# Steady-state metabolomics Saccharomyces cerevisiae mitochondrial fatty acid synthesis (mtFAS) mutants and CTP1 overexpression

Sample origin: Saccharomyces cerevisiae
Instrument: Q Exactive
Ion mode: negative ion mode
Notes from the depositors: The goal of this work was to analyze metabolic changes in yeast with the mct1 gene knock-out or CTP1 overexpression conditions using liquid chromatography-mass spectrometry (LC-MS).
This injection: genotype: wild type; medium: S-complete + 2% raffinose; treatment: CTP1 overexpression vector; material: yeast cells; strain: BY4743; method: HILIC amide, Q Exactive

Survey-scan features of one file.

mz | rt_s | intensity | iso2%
132.040 | 314 | 4.3e6 | -
238.085 | 314 | 4.3e6 | -
158.055 | 314 | 4.1e6 | -
144.044 | 314 | 3.5e6 | -
141.021 | 314 | 3.4e6 | -
241.084 | 314 | 3.4e6 | -
186.042 | 314 | 2.6e6 | -
171.031 | 314 | 2.3e6 | -
108.021 | 314 | 5.2e6 | -
82.030 | 314 | 4.4e6 | -
104.026 | 314 | 3.3e6 | -
106.046 | 314 | 2.4e6 | -
102.010 | 314 | 2.3e6 | -
173.066 | 314 | 2.2e6 | -
132.021 | 315 | 3.6e6 | -
136.892 | 315 | 7.4e6 | -
234.956 | 315 | 6.4e6 | -
279.039 | 315 | 5.1e6 | -
133.041 | 315 | 3.8e6 | -
233.972 | 315 | 3.4e6 | -
135.895 | 315 | 2.6e6 | -
627.364 | 316 | 6.5e6 | -
81.046 | 316 | 2.9e6 | -
133.041 | 316 | 3.1e6 | -
131.041 | 316 | 2.7e6 | -
293.052 | 317 | 5.1e6 | -
309.025 | 317 | 3.7e6 | -
116.026 | 318 | 1.4e7 | -
146.036 | 318 | 1.4e7 | -
89.015 | 318 | 1.1e7 | -
120.021 | 318 | 7.6e6 | -
147.031 | 318 | 6.9e6 | -
159.031 | 318 | 6.6e6 | -
143.036 | 318 | 6.3e6 | -
117.021 | 318 | 5.8e6 | -
170.047 | 318 | 5.3e6 | -
108.021 | 318 | 5.1e6 | -
141.021 | 318 | 4.5e6 | -
158.036 | 318 | 4.1e6 | -
132.021 | 318 | 3.9e6 | -
